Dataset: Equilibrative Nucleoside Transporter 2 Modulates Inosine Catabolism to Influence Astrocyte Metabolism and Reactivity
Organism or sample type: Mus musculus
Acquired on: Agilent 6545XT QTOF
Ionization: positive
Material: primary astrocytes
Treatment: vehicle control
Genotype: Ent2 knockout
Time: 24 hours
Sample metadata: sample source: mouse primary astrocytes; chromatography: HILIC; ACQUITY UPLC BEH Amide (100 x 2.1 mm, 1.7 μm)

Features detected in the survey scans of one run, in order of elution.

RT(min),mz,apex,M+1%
3.21,247.003,3.3e2,-
3.21,114.055,3.0e2,-
3.22,81.070,6.2e2,-
3.22,128.126,5.4e2,-
3.22,261.174,5.3e2,-
3.22,121.102,4.4e2,-
3.22,251.981,3.0e2,-
3.22,104.993,2.5e2,-
3.23,99.081,1.4e3,-
3.23,187.108,9.7e2,-
3.23,103.086,7.2e2,-
3.23,125.071,5.7e2,-
3.23,95.086,5.4e2,-
3.23,122.096,3.3e2,-
3.23,127.075,3.3e2,-
3.23,237.195,2.9e2,-
3.23,246.138,2.9e2,-
3.24,122.081,1.1e3,-
3.24,139.051,3.9e2,-
3.24,399.346,3.4e2,-
3.24,165.054,2.6e2,-
3.25,125.107,1.4e3,-
3.25,114.066,5.9e2,-
3.25,167.107,5.6e2,-
3.25,55.054,5.4e2,-
3.25,99.099,5.4e2,-
3.25,201.102,5.0e2,-
3.25,105.954,4.8e2,-
3.25,137.096,4.4e2,-
3.25,109.101,4.3e2,-
3.25,128.070,4.3e2,-
3.25,109.064,4.0e2,-
3.25,136.062,3.4e2,-
3.25,79.054,3.0e2,-
3.26,123.081,1.0e3,-
3.26,127.051,9.1e2,-
3.26,96.080,5.5e2,-
3.26,85.910,4.6e2,-
3.26,153.138,3.7e2,-
3.26,138.072,1.4e3,-
3.26,246.108,1.2e3,-
3.26,268.090,1.1e3,-
3.26,100.040,9.4e2,-
3.26,169.096,5.8e2,-
3.26,152.070,3.7e2,-
3.27,144.927,1.4e3,-
3.27,214.154,9.0e2,-
3.27,82.065,7.7e2,-
3.27,130.159,6.3e2,-
3.27,229.082,6.2e2,-
3.27,101.060,4.2e2,-
3.28,198.197,1.2e3,-
3.29,95.061,6.1e2,-
3.30,372.751,9.7e2,-
3.30,298.813,9.0e2,-
3.31,316.785,1.0e3,-
3.31,191.982,1.3e3,-
3.31,414.762,8.7e2,-
3.32,428.795,1.4e3,-
3.32,610.714,1.0e3,-
3.32,180.872,9.1e2,-
3.32,528.770,8.2e2,-
3.32,316.920,6.7e2,-
3.32,430.793,6.0e2,-
3.32,332.816,5.0e2,-
3.33,806.664,1.4e3,-
3.33,706.693,1.1e3,58
3.33,904.641,1.1e3,-
3.33,624.748,9.1e2,-
3.33,586.811,7.1e2,-
3.33,808.654,6.4e2,-
3.33,722.725,6.4e2,-
3.33,626.747,4.6e2,-
3.33,194.905,4.4e2,-
3.34,584.813,1.3e3,-
3.34,804.670,1.3e3,54
3.34,670.753,7.4e2,-
3.34,902.646,7.4e2,-
3.34,903.646,7.2e2,-
3.34,488.834,6.3e2,-
3.34,1000.623,6.0e2,-
3.34,786.699,5.5e2,-
3.34,785.702,5.3e2,-
3.34,736.713,5.2e2,-
3.34,854.655,5.0e2,-
3.34,572.778,5.0e2,-
3.34,833.690,3.9e2,-
3.34,952.634,3.7e2,-
3.34,918.677,3.2e2,-
3.34,512.874,3.0e2,-
3.35,1100.596,1.1e3,40
3.35,768.729,9.9e2,-
3.35,866.707,7.5e2,-
3.35,1098.600,7.2e2,70
3.35,292.881,6.9e2,-
3.35,1002.619,6.1e2,-
3.35,834.689,5.6e2,64
3.35,883.677,5.0e2,86
3.35,981.654,5.0e2,73
3.35,1198.573,4.4e2,-
3.35,724.723,4.3e2,-
3.35,784.702,4.3e2,-
3.35,388.860,3.8e2,-
3.36,964.682,1.0e3,-
3.36,238.913,8.2e2,-
3.36,932.666,6.9e2,82
3.36,931.669,4.1e2,-
3.36,814.723,4.0e2,81
3.36,1030.642,3.9e2,-
3.36,912.699,6.6e2,73
3.36,1009.677,3.1e2,-
3.36,1109.652,3.0e2,-
3.36,1128.622,3.0e2,-
3.37,911.703,4.2e2,-
3.37,913.197,2.7e2,-
3.38,431.873,7.2e2,-
3.38,1062.657,6.3e2,-
3.38,1256.615,5.5e2,-
3.38,1021.729,4.8e2,-
3.38,1010.676,3.7e2,83
3.39,826.773,1.1e3,-
3.39,823.779,9.1e2,-
3.39,1254.618,4.3e2,-
3.39,1354.592,3.2e2,-
3.39,1452.569,3.0e2,-
3.39,1108.652,2.9e2,-
3.40,1258.611,3.2e2,-
3.41,728.797,1.0e3,-
3.41,1022.726,7.2e2,-
3.42,1118.705,1.4e3,-
3.42,1120.703,5.3e2,-
3.43,924.750,1.2e3,-
3.43,727.801,6.6e2,-
3.46,140.937,4.2e2,-
3.46,1218.679,4.0e2,-
3.47,1119.706,4.1e2,-
3.48,1116.706,1.3e3,48
3.48,1167.692,3.7e2,-
3.49,1216.681,8.5e2,-
3.49,1215.682,3.8e2,-
3.52,1068.715,2.4e2,-
3.55,1217.680,3.2e2,-
3.57,1412.633,3.9e2,-
3.58,1214.682,6.2e2,-
3.59,1314.656,3.3e2,-
3.62,1166.693,4.2e2,-
3.74,1200.707,2.6e2,-
3.75,1102.730,4.6e2,-
3.75,904.779,1.3e3,-
3.75,1002.755,7.8e2,-
3.75,415.900,2.7e2,-
3.76,906.778,8.2e2,-
3.76,1100.731,5.0e2,-
3.76,1198.706,2.9e2,-
3.77,710.825,8.8e2,-
3.78,1004.754,6.0e2,-
3.80,416.895,1.2e3,-
3.80,888.805,8.2e2,-
3.80,986.781,8.0e2,-
3.80,890.803,4.0e2,-
3.80,220.941,1.4e3,-
3.80,596.874,1.1e3,-
3.81,160.901,1.1e3,-
3.85,1171.027,9.3e2,-
3.86,933.007,4.2e2,-
3.87,1022.996,1.4e3,-
3.87,1104.999,9.1e2,49
3.87,1187.001,7.7e2,-
3.87,1030.982,4.7e2,-
3.87,1112.986,4.6e2,-
3.87,981.994,4.0e2,-
3.88,620.970,1.4e3,-
3.88,964.955,1.2e3,-
3.88,948.981,1.1e3,-
3.88,866.978,9.4e2,-
3.88,1038.969,8.5e2,-
3.89,808.936,1.4e3,-
3.89,800.949,1.4e3,-
3.89,882.952,1.1e3,-
3.89,898.925,1.1e3,-
3.89,816.922,1.0e3,-
3.89,890.937,9.8e2,-
3.89,980.927,8.0e2,-
3.89,972.942,6.8e2,-
3.89,374.962,6.5e2,-
3.89,204.967,4.8e2,-
3.90,644.931,1.4e3,-
3.90,734.921,1.3e3,-
3.90,652.918,1.3e3,-
3.90,742.907,9.9e2,-
3.90,750.895,9.0e2,-
3.90,832.897,8.8e2,-
3.90,824.910,8.7e2,-
3.90,660.905,8.6e2,-
3.90,914.900,8.0e2,-
3.90,906.912,7.8e2,-
3.90,390.936,7.3e2,-
3.90,840.884,5.8e2,-
3.90,848.871,4.9e2,-
3.90,84.964,4.8e2,-
